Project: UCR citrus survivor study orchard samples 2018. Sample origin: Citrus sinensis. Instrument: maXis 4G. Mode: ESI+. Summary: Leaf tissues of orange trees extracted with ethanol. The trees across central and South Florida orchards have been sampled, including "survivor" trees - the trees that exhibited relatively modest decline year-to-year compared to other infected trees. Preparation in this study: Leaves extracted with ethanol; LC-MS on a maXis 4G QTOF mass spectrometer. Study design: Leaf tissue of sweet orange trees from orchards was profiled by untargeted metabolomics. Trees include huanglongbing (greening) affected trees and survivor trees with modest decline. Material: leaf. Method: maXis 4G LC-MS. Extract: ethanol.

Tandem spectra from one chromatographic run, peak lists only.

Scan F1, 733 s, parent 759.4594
759.4581:100 741.4476:40 633.4502:27 148.9991:26 615.4713:24 742.4540:23 616.4518:19 757.3735:18 613.4830:16 575.5115:15

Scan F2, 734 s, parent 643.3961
643.4001:100 517.3849:34 331.1900:32 148.9964:22 387.2179:14 518.3914:12 123.0452:10 641.4698:9 313.2736:6 641.6002:6

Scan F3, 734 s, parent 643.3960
643.3960:100 517.3841:21 148.9977:21 387.2131:10 518.3882:10 387.1521:7 331.1931:6 123.0786:5 335.2138:5 285.1368:5

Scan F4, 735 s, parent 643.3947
643.3958:100 517.3851:28 148.9974:17 518.3883:13 183.0516:5 519.3831:5 641.2914:5 123.0427:4 164.9951:4 496.4245:4

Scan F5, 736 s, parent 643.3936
643.3966:100 517.3887:37 518.3866:12 148.9976:11 535.4061:4 641.3862:4 641.2889:3 123.0401:3 641.4798:3 387.1552:3

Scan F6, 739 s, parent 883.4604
883.4629:100 605.2413:33 329.0294:14 606.2371:10 323.1923:8 608.2545:7 270.9850:7 607.2466:6 609.2679:4 324.1964:3

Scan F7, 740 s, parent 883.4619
883.4610:100 605.2311:32 329.0260:9 270.9867:6 606.2386:5 607.2464:5 286.9821:4 833.4586:4 323.1921:3 335.2589:2

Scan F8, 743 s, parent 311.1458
311.1416:100 181.0829:54 309.1309:24 193.0928:18 271.0979:17 95.0859:16 187.0370:16 237.1108:16 137.0555:15 195.1070:15

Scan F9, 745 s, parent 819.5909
819.5872:100 573.4903:6 591.4927:6 616.4747:4 801.5750:4 817.5054:4 283.1147:4 439.1992:4 748.5114:4 817.5675:4

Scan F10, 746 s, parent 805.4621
805.4631:100 679.4576:63 680.4634:27 148.9954:14 801.4480:12 803.5000:11 277.1765:10 629.4749:9 681.4630:8 181.0865:8

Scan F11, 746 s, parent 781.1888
781.1870:100 611.4293:39 779.4868:19 277.1786:19 653.4755:9 657.4844:8 299.0641:7 137.0601:6 371.1017:6 658.4916:5

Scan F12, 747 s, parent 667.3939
667.3938:100 541.3895:47 149.0001:21 542.3894:18 665.3882:15 123.0395:10 311.2921:9 665.3364:9 590.4502:9 559.3930:8

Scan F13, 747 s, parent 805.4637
679.4551:100 805.4552:83 680.4611:45 681.4566:25 697.4598:18 677.4758:14 243.1016:13 309.1317:12 363.2833:12 363.2601:11

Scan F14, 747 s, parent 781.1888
781.1876:100 779.4795:33 611.4376:30 657.4731:26 137.0583:24 277.1765:17 612.4286:11 372.1055:11 658.4761:8 536.4401:8

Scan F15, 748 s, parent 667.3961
667.3938:100 541.3845:40 148.9961:13 542.3904:12 137.0583:11 119.0852:11 665.3661:8 664.5313:7 313.2762:7 262.2496:6

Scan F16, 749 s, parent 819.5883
819.5845:100 817.5162:11 457.2139:8 629.5078:7 116.0697:7 591.5039:7 203.1870:7 183.0469:6 353.2593:6 497.2742:6

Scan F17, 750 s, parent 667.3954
667.3940:100 541.3866:27 149.0005:19 542.3902:13 543.4067:9 559.4015:8 538.5256:6 560.3990:6 119.0891:5 349.1361:5

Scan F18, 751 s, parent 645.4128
519.4058:100 520.4070:36 521.4136:19 643.4007:14 207.1386:13 93.0693:8 155.0083:8 281.1695:6 643.5245:6 147.1200:6

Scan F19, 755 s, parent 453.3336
453.3346:100 187.0372:55 451.2369:9 188.0401:9 229.0891:9 325.1393:8 223.0936:6 191.0694:5 193.0883:4 205.0437:4

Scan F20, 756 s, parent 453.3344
453.3358:100 187.0374:49 451.2429:6 205.0465:5 451.1976:4 123.0410:4 209.0786:4 251.1152:3 436.4137:3 158.9635:3

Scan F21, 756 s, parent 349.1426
349.1465:100 291.1281:46 347.1814:26 175.0397:24 284.8125:18 227.0720:15 289.2193:14 331.1388:14 181.0819:14 347.1444:14

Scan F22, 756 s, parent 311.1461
311.1422:100 137.0548:53 309.1268:34 163.0836:22 147.0790:16 181.0789:14 294.2819:14 145.0647:13 307.9790:13 138.0668:12

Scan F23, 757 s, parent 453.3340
453.3351:100 187.0371:40 451.2267:14 451.1928:6 451.2661:5 188.0379:4 123.0429:3 451.3318:3 235.1415:3 266.1399:2

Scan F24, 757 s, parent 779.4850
779.4789:100 653.4716:96 335.2549:43 654.4786:29 467.3791:27 261.2204:24 341.2976:19 651.4905:17 649.4528:17 285.0087:16

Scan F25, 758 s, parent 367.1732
365.1935:100 365.1238:29 138.0657:29 123.0458:29 137.0585:24 365.3488:21 249.0961:17 237.1110:17 119.0874:16 323.9679:16

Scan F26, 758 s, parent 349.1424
349.1451:100 347.1811:24 237.1116:15 244.0850:10 122.1068:9 219.0952:8 213.0512:7 203.0217:7 182.0871:7 177.0896:6

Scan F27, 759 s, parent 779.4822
779.4787:100 653.4799:62 335.2588:32 341.3071:28 654.4757:25 776.4554:19 595.4669:16 619.5377:15 763.5884:14 261.2240:14

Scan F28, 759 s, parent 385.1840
385.1860:100 383.1941:53 137.0580:50 255.1185:42 123.0430:26 181.0835:25 282.1198:25 179.0655:22 101.0649:18 353.2256:18

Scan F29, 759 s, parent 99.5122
88.0045:100 97.0091:70 78.9968:15 92.9734:10 93.9977:4

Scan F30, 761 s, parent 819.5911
819.5946:100 817.5729:20 817.5170:15 123.0413:6 592.5018:6 591.4922:5 109.1031:4 263.1359:4 172.0831:4 401.1368:4

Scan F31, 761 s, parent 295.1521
295.1560:100 90.9763:44 179.0675:25 237.1151:20 235.1031:17 85.0633:16 180.0729:15 111.0048:15 127.1105:15 293.1287:15

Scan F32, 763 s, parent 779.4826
779.4822:100 653.4734:47 775.5311:33 776.5432:30 654.4883:19 148.9961:12 777.3807:10 777.5523:9 519.3035:9 535.4389:8

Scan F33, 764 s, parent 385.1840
383.1685:100 123.0396:77 385.1826:64 255.1184:52 211.0938:24 137.0564:20 373.0919:19 95.0865:16 80.9481:16 157.1036:16

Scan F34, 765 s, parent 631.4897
631.4844:100 123.0440:68 629.5603:58 164.0792:41 571.5042:41 629.3143:39 311.1475:29 333.2352:27 375.3265:27 629.3715:23

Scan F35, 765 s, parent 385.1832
385.1830:100 123.0410:53 255.1210:48 383.2024:35 383.1681:33 195.0975:30 253.1029:27 137.0555:24 295.1514:24 183.0660:23

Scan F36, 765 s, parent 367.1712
367.1737:100 365.1942:58 365.1470:37 179.1038:29 137.0538:25 121.0625:22 193.0838:21 237.1122:19 365.1044:19 165.0497:19

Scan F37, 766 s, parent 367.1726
367.1757:100 365.1877:56 365.2187:37 365.1398:35 237.1109:33 193.0841:32 137.0558:30 183.0556:26 278.1530:22 123.0409:22

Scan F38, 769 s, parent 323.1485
323.1452:100 281.0839:11 137.0593:11 321.1277:11 285.1132:10 159.1149:9 239.0690:9 203.0315:9 201.0552:8 209.0835:7

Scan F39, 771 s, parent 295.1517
295.1555:100 237.1076:36 179.0691:36 158.9639:20 181.0647:18 236.1377:13 293.1321:12 163.0384:11 137.0655:11 207.0888:11

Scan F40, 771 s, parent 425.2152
425.2180:100 237.1114:75 123.0404:45 423.2051:41 181.0835:31 365.2351:25 109.0995:25 275.1612:22 423.2404:21 341.1237:19

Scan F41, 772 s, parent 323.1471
323.1466:100 281.0785:12 321.1393:10 241.0503:8 321.1701:8 255.0632:7 285.1122:6 271.0984:5 282.0820:5 239.0718:5

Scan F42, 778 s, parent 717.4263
497.2802:100 717.4282:79 595.4750:49 589.5168:30 498.2871:28 590.5131:18 588.5122:16 119.0846:13 499.2876:12 442.2199:11

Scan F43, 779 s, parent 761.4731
761.4715:100 148.9969:91 743.4583:78 744.4674:50 759.5308:41 635.4562:27 759.4877:27 759.4417:27 577.5207:26 617.4529:22

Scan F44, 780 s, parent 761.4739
761.4828:100 743.4662:74 148.9986:54 744.4680:30 184.0716:23 759.4905:20 184.8878:19 193.0902:19 759.4420:17 179.1021:17

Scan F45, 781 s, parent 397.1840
123.0433:100 397.1818:90 395.2086:72 395.2324:61 209.0796:40 395.1687:40 351.1595:28 226.0844:26 339.3615:26 265.1058:25

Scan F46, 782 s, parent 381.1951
313.1474:100 381.1913:99 137.0565:33 379.2199:32 271.0942:32 379.1792:32 197.0743:27 314.1480:24 149.0214:23 255.1140:19

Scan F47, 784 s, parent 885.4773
885.4793:100 605.2407:17 270.9857:12 329.0244:9 607.2516:8 509.2298:4 179.0637:4 214.9055:4 489.2204:3 170.9809:3

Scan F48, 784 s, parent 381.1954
313.1433:100 379.1854:31 258.0848:25 223.0921:21 123.0428:19 314.1442:19 109.1046:16 209.0798:13 338.3357:13 379.1340:13

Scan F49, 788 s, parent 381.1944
313.1458:100 381.1906:75 193.0854:44 314.1570:38 209.0804:36 379.1822:35 257.0783:34 271.1013:29 215.0319:28 379.2304:22

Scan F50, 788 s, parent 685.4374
685.4276:100 683.5334:21 683.3612:19 237.1057:17 323.1470:15 196.1051:15 557.4467:14 123.0423:12 181.0871:12 311.1478:11

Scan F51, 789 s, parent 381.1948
313.1441:100 314.1468:72 379.2651:52 257.0759:50 259.0974:42 245.0801:37 209.0800:34 123.0410:33 255.1153:32 379.1762:32

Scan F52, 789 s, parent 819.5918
819.5929:100 655.5496:51 187.0400:34 817.5634:18 817.6465:14 817.5022:12 656.5566:12 816.5480:12 815.6055:11 817.4335:11

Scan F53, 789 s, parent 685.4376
685.4361:100 209.0773:37 123.0403:36 135.1166:27 195.0998:26 557.4633:26 683.5649:23 683.4586:22 683.5098:19 564.5037:14

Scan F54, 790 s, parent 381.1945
313.1482:100 381.1934:87 314.1481:35 379.1685:30 271.0998:24 163.0734:23 255.1055:23 175.0785:20 323.1363:18 207.0682:17

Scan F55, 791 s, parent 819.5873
819.5886:100 655.5499:49 656.5524:26 817.6462:18 657.5499:14 637.5328:14 137.0562:12 759.4471:10 196.0736:9 159.1142:9

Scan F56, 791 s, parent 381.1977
313.1417:100 257.0804:24 379.1729:22 379.2761:20 379.2028:19 249.1100:17 195.1040:14 379.2355:13 197.0815:13 209.0822:12

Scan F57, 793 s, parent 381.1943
313.1424:100 381.1942:55 379.1792:27 257.0793:19 209.0830:17 271.0989:15 191.0692:15 163.0044:12 229.0861:12 314.1512:12

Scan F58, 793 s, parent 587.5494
587.5489:100 255.1219:11 585.2861:11 111.0821:9 333.1269:7 311.1411:7 448.1564:7 329.1554:7 209.0753:7 137.0578:7

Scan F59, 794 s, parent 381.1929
313.1432:100 381.1958:51 257.0808:47 379.1725:40 215.0375:36 231.1458:24 314.1607:23 267.1127:20 197.0786:18 319.2001:18

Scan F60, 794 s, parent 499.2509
499.2551:100 497.2379:91 497.2791:68 137.0548:46 225.0771:28 235.1302:28 251.1268:27 251.0886:27 253.1187:27 181.0833:22

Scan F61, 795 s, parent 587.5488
587.5493:100 197.0799:10 310.3098:9 584.8181:9 243.1891:8 137.0581:7 329.1551:7 585.2951:7 130.0914:7 585.4837:7

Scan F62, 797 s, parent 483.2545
481.2432:100 123.0407:54 483.2487:38 209.0858:29 237.1193:28 207.0400:23 235.1314:21 423.2389:21 125.0584:19 440.2737:19

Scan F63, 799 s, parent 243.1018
243.1035:100 189.0564:65 173.0601:21 201.0507:19 131.0479:18 213.0534:18 175.0350:16 211.0727:13 143.0483:13 212.0829:13

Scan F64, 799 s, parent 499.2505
499.2483:100 497.2669:72 193.0845:59 181.0827:40 237.1095:39 267.1249:35 123.0405:28 209.0833:27 177.0914:25 255.1165:22

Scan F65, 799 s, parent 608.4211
608.4223:100 123.0436:5 605.2816:5 281.1086:4 606.5037:4 606.6834:4 301.0677:4 605.5066:4 293.1436:4 303.1436:4

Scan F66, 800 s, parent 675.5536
675.5504:100 549.4852:51 552.5381:42 673.5712:34 613.5652:31 551.5131:27 123.0416:26 195.0989:23 326.1851:21 547.4617:21

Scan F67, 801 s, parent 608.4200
608.4218:100 349.1375:8 605.3846:8 197.0750:6 517.7540:5 606.6957:5 605.3104:5 367.1923:5 222.1154:4 289.1035:4

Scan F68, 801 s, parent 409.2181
407.2097:100 237.1113:67 223.0947:57 95.0502:42 225.0796:35 137.0588:30 123.0404:29 181.0824:29 205.1255:29 179.1050:26

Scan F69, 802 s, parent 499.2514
499.2545:100 497.2439:62 123.0413:46 195.0994:30 309.2094:25 205.0965:19 327.1443:18 177.0901:18 198.0796:14 223.2203:14

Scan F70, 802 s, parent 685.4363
685.4362:100 137.0546:18 195.1023:16 223.0987:14 497.2824:14 683.3988:13 242.8889:12 352.1228:12 489.8168:11 140.0816:11

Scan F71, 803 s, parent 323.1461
323.1472:100 281.0744:14 239.0682:8 299.0900:7 321.1703:6 241.0435:6 321.2040:5 265.1023:4 321.1443:4 237.1259:4

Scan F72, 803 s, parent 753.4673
753.4656:100 627.4573:59 628.4676:28 148.9954:25 629.4692:15 629.5190:10 750.4520:9 224.0998:8 613.4733:7 609.4393:7

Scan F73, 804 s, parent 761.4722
761.4695:100 148.9963:29 635.4661:28 743.4678:19 759.4722:15 744.4833:14 617.4500:13 577.5312:10 253.1078:8 467.2556:8

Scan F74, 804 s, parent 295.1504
295.1532:100 195.0951:36 293.1736:25 293.1382:22 123.0421:21 237.1093:18 179.1066:17 181.0770:16 292.9842:14 165.0505:13

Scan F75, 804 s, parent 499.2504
499.2469:100 497.2348:48 497.2750:28 138.0649:23 167.0700:22 283.1124:20 173.1075:19 325.1619:18 197.0775:15 123.0767:14

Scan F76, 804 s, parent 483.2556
123.0427:100 483.2610:90 481.2416:84 295.1217:46 209.0726:28 80.9486:28 211.0958:26 233.1149:24 298.1781:22 237.1087:22

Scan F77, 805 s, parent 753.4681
753.4670:100 627.4579:51 628.4636:28 629.4750:18 751.4589:16 148.9977:13 623.4367:9 630.4754:9 529.3818:8 165.1304:8

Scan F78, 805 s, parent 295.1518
295.1530:100 237.1068:64 293.1723:54 181.0831:37 123.0414:29 179.0656:27 236.1332:27 235.1275:26 80.9477:21 293.1042:18

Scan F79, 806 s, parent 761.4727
761.4713:100 148.9979:54 743.4644:40 635.4624:27 759.4614:20 744.4608:18 617.4590:11 636.4587:11 197.0825:8 745.4805:8

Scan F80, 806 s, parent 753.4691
753.4670:100 627.4649:48 751.4645:21 123.0417:16 751.5287:11 148.9985:11 628.4570:11 595.4736:9 443.2592:8 629.4802:7

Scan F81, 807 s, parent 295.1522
295.1541:100 237.1081:31 235.0988:16 137.0572:14 235.1371:14 293.1732:13 123.0395:13 179.0695:13 293.0940:12 90.9738:11

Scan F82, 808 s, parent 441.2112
439.2368:100 441.2087:96 439.1997:58 123.0426:57 193.0825:55 137.0568:39 136.0483:33 267.0889:19 107.9706:19 197.0821:19

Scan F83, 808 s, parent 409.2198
409.2203:100 407.2396:64 407.2053:47 251.1262:22 193.0865:18 123.0368:17 375.3029:17 407.1605:15 131.0701:13 183.0995:12

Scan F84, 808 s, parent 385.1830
385.1828:100 383.1606:46 383.1942:45 123.0410:41 255.1189:18 237.1125:15 309.1436:14 181.0812:14 253.1284:14 137.0574:12

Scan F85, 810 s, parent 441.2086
439.1941:100 439.2263:58 237.1138:47 441.2123:44 123.0417:41 137.0555:29 267.1193:28 381.2021:27 165.0564:23 179.0668:20

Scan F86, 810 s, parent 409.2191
409.2144:100 407.2332:67 407.1702:37 181.0784:33 123.0430:31 235.1304:26 223.0955:22 97.0646:22 237.1105:22 279.1309:21

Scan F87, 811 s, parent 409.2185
409.2197:100 407.1643:35 407.1997:34 209.0768:22 293.1390:21 379.2168:20 349.2277:20 237.1158:19 407.2529:19 267.1172:19

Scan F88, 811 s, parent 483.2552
481.2425:100 481.2737:68 193.0879:32 123.0405:28 353.1832:23 422.1859:21 351.1597:18 480.2375:18 237.1097:17 225.0696:16

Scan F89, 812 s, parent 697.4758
697.4822:100 148.9959:57 575.5005:28 571.4737:19 121.0991:18 574.4926:16 95.0841:13 549.5018:12 576.4977:12 149.1333:11

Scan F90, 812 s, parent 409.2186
409.2188:100 407.2359:40 407.2055:29 223.0931:29 137.0580:27 407.1720:27 349.1992:21 305.1735:21 181.0829:20 108.0550:20

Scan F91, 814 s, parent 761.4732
759.4631:100 761.4645:99 148.9991:95 633.4481:61 744.4669:40 634.4471:37 743.4680:37 575.5081:36 635.4543:31 617.4479:24

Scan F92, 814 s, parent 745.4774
745.4745:100 743.4796:40 467.2530:32 209.0854:18 743.6307:17 469.2662:17 181.0883:17 170.9803:15 743.5377:15 398.1912:13

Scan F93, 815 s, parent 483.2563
483.2527:100 481.2484:57 137.0584:36 295.1544:36 237.1078:32 177.0901:30 195.1028:26 235.1298:25 399.2433:21 183.0654:20

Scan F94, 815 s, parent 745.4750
745.4716:100 743.4662:45 195.0021:29 148.9987:18 743.3541:18 193.0854:15 743.6288:14 441.2316:14 623.4144:12 124.9404:12

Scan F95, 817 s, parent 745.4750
745.4796:100 743.4740:39 170.9791:18 195.0051:14 465.2384:12 95.0881:12 148.9973:11 195.0983:11 433.2042:10 299.1971:9

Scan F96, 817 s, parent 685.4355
685.4309:100 311.1483:27 123.0416:17 323.1549:17 683.4226:16 683.5261:16 575.3135:15 253.1064:14 297.1248:14 195.0978:14

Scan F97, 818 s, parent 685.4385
685.4369:100 197.0807:23 683.5431:20 683.3861:18 137.0565:18 683.3393:17 267.0875:17 311.1588:14 557.4484:14 325.1509:13

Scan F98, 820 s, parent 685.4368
685.4385:100 683.3334:23 683.5452:21 195.1044:21 295.1436:17 123.0449:15 221.1181:15 209.0873:14 135.0033:12 331.2526:12

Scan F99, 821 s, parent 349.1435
349.1439:100 235.0953:34 347.1574:32 293.1386:29 347.2260:21 290.1671:21 133.0659:19 208.9847:19 222.9981:19 288.9963:19

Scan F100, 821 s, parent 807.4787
807.4813:100 681.4744:72 682.4734:26 803.4917:12 746.4834:11 439.2222:9 635.4277:9 277.1797:9 805.4117:8 805.4648:8

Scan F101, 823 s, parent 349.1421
349.1434:100 347.1663:33 221.1144:32 347.2234:22 219.0553:21 235.0924:21 209.0769:19 168.0331:19 185.0586:19 347.2758:19

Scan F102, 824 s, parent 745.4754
745.4756:100 170.9758:9 443.2539:9 743.4691:9 195.0018:9 467.2425:9 489.2299:8 325.2097:7 465.2384:7 469.2697:6

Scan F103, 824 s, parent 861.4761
861.4811:100 329.0266:25 583.2614:19 605.2429:14 584.2615:9 209.0756:9 323.1928:6 441.2215:6 270.9845:5 606.2239:5

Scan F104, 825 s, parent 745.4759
745.4741:100 743.4654:15 467.2546:13 301.2103:12 489.2292:8 148.9978:8 124.9372:8 195.0054:7 385.1892:7 490.2304:6

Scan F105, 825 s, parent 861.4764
861.4796:100 605.2358:27 329.0283:12 606.2390:12 270.9866:9 583.2548:7 286.9836:4 288.9995:4 607.2417:4 857.1933:4

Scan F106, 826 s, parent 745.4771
745.4777:100 170.9784:20 489.2330:13 301.2162:13 743.4688:9 148.9984:8 625.4387:6 467.2500:6 743.4174:6 325.2127:5

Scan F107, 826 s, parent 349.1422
349.1436:100 237.1090:28 137.0939:19 347.1800:19 208.9803:17 109.1001:16 181.0898:16 305.1731:15 309.9425:14 233.1189:14

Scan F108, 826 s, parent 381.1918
313.1442:100 123.0405:81 379.2089:51 379.2632:51 223.0926:43 137.0587:38 197.0826:34 209.0833:33 379.1733:32 183.0595:32

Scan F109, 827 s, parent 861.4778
861.4769:100 583.2510:15 605.2385:15 329.0251:10 270.9857:6 606.2449:4 584.2516:2 301.2185:2 323.1940:2 330.0343:2

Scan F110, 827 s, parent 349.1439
349.1413:100 347.2530:26 347.1712:23 235.1276:23 265.1634:20 124.0351:20 294.7705:18 146.0734:17 235.0962:17 293.1726:17

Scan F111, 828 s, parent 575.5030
573.2930:100 575.5017:92 349.1491:55 573.4938:42 123.0398:40 573.2095:31 121.0687:27 333.2375:25 135.0435:22 147.0551:19

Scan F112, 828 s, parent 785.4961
137.0597:100 613.4550:100 277.1808:91 659.4959:53 123.0407:27 614.4421:25 278.1889:22 203.1775:18 783.4517:18 194.9958:17

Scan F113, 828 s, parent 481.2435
481.2373:100 479.2176:67 237.1124:49 251.0649:48 123.0422:36 181.0852:28 405.1911:28 208.0647:28 291.1502:28 196.0713:27

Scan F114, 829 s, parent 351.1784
349.1460:100 351.1805:90 293.1349:36 123.0429:23 291.1668:21 297.6755:19 193.0863:19 179.0719:18 296.1574:18 275.1183:17

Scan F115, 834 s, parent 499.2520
499.2537:100 497.2657:38 497.2360:32 181.0788:29 209.0751:20 237.1420:20 195.0897:18 496.3280:18 367.1700:17 237.1125:17

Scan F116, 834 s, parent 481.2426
479.2664:100 251.0647:94 123.0398:89 479.2216:87 237.1095:73 441.1092:63 441.3042:48 221.1175:46 314.1833:46 251.0967:44

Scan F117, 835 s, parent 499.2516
499.2531:100 497.2323:48 497.2667:45 181.0834:42 137.0595:29 369.1899:27 237.1089:24 349.2366:22 197.0773:20 179.0976:18

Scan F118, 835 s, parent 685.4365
685.4385:100 557.4546:28 683.3414:21 193.0842:16 123.0417:15 223.0946:11 310.3082:10 683.4536:10 625.3334:9 388.1728:9
